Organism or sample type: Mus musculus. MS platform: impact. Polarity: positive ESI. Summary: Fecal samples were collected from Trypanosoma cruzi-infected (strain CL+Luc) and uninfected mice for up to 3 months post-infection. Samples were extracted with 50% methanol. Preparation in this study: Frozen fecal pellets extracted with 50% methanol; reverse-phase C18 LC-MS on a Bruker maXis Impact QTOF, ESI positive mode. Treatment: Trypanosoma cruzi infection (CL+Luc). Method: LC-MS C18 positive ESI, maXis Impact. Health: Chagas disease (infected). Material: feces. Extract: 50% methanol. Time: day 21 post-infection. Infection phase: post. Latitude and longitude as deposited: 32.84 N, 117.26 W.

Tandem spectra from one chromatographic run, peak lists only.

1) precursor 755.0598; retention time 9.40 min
117.095 (100), 447.294 (86), 175.137 (86), 505.333 (83), 563.375 (62), 389.252 (59), 621.420 (48), 233.178 (47), 679.458 (47), 157.126 (39), 99.085 (38), 737.505 (37), 186.128 (36), 331.212 (31), 157.109 (29), 115.080 (27), 622.420 (21), 87.049 (21), 738.507 (20), 448.298 (19), 313.200 (19), 751.492 (19)

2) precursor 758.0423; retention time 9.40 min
447.293 (100), 505.337 (86), 117.096 (71), 389.253 (71), 563.379 (71), 756.520 (58), 621.417 (53), 175.137 (50), 679.461 (49), 737.501 (41), 186.128 (38), 233.178 (34), 157.127 (34), 331.212 (27), 564.382 (26), 157.108 (26), 506.339 (24), 99.085 (23), 622.422 (22), 680.466 (22), 115.079 (21), 448.296 (17)

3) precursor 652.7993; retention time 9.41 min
117.096 (100), 175.136 (50), 505.329 (49), 389.254 (44), 447.291 (40), 133.091 (40), 115.080 (32), 649.434 (30), 563.379 (30), 87.050 (30), 157.126 (27), 649.187 (25), 637.413 (24), 649.763 (23), 367.221 (22), 186.128 (21), 477.303 (21), 433.279 (20), 177.117 (19), 99.086 (19), 535.345 (19), 650.419 (19)

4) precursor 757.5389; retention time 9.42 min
447.294 (100), 117.095 (98), 505.336 (96), 563.376 (89), 389.253 (86), 621.417 (76), 175.137 (74), 679.459 (73), 186.127 (52), 737.502 (44), 233.178 (40), 157.126 (38), 157.107 (35), 331.212 (35), 313.201 (30), 564.380 (27), 115.079 (25), 622.425 (25), 448.298 (24), 390.258 (23), 506.339 (22), 99.085 (22)

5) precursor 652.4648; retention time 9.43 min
117.096 (100), 175.137 (84), 447.293 (80), 648.943 (78), 389.250 (72), 133.090 (67), 649.429 (60), 505.331 (55), 563.374 (55), 649.193 (54), 99.085 (52), 233.176 (45), 621.415 (44), 115.079 (44), 650.417 (38), 87.050 (37), 649.760 (36), 349.182 (35), 177.116 (34), 649.093 (33), 157.127 (33), 331.210 (30)

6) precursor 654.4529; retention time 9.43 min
117.095 (100), 447.290 (97), 175.136 (82), 621.419 (68), 505.334 (62), 563.374 (60), 157.127 (52), 389.252 (45), 99.086 (42), 133.092 (42), 157.108 (40), 89.064 (35), 313.200 (32), 233.179 (32), 177.117 (31), 622.424 (31), 115.081 (29), 491.313 (28), 349.183 (26), 351.224 (26), 581.357 (26), 375.235 (25)

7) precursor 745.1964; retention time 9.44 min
117.096 (100), 175.137 (76), 505.335 (64), 389.255 (63), 447.294 (63), 621.420 (58), 679.456 (47), 157.125 (47), 563.377 (47), 737.503 (45), 115.081 (43), 233.179 (42), 409.271 (36), 467.313 (33), 99.085 (33), 438.290 (33), 186.129 (32), 525.356 (31), 133.091 (30), 157.108 (30), 496.331 (30), 380.247 (26)

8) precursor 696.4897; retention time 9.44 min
693.117 (100), 693.453 (95), 87.049 (72), 693.786 (51), 117.096 (44), 692.784 (35), 694.124 (25), 175.136 (25), 115.080 (22), 233.179 (22), 157.127 (19), 505.333 (19), 639.757 (18), 133.092 (16), 621.417 (16), 447.291 (15), 203.131 (15), 177.121 (15), 313.200 (12), 99.086 (12), 675.454 (12), 417.259 (11)

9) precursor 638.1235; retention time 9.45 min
117.095 (100), 175.136 (61), 447.294 (53), 563.378 (50), 635.910 (47), 389.254 (45), 635.662 (42), 635.416 (42), 87.050 (36), 505.340 (35), 89.064 (34), 157.125 (33), 115.079 (31), 233.176 (30), 133.090 (30), 99.086 (29), 313.202 (27), 621.422 (27), 448.299 (26), 177.116 (25), 636.158 (24), 595.368 (24)

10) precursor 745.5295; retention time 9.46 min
117.095 (100), 175.136 (65), 447.293 (65), 679.460 (62), 505.335 (61), 737.502 (59), 563.374 (54), 389.252 (52), 467.311 (50), 621.417 (42), 99.085 (41), 438.288 (40), 115.079 (39), 496.331 (36), 233.179 (34), 157.125 (32), 438.792 (32), 742.494 (30), 554.371 (30), 186.129 (28), 409.270 (28), 157.110 (28)

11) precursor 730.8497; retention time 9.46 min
117.096 (100), 175.135 (76), 727.476 (45), 87.049 (44), 133.090 (42), 157.127 (41), 729.001 (36), 447.284 (30), 233.177 (30), 115.080 (29), 99.087 (29), 728.477 (29), 727.808 (26), 177.116 (26), 563.374 (26), 89.064 (24), 108.091 (24), 144.081 (21), 554.517 (21), 463.287 (19), 621.417 (18), 313.200 (17)

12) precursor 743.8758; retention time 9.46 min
117.095 (100), 505.334 (69), 175.137 (68), 447.294 (64), 563.379 (63), 389.252 (61), 741.816 (58), 621.422 (56), 737.501 (53), 233.177 (50), 157.126 (47), 741.482 (47), 679.459 (45), 99.085 (43), 742.147 (42), 409.270 (37), 467.313 (35), 496.334 (33), 438.287 (32), 186.126 (30), 108.091 (28), 115.080 (27)
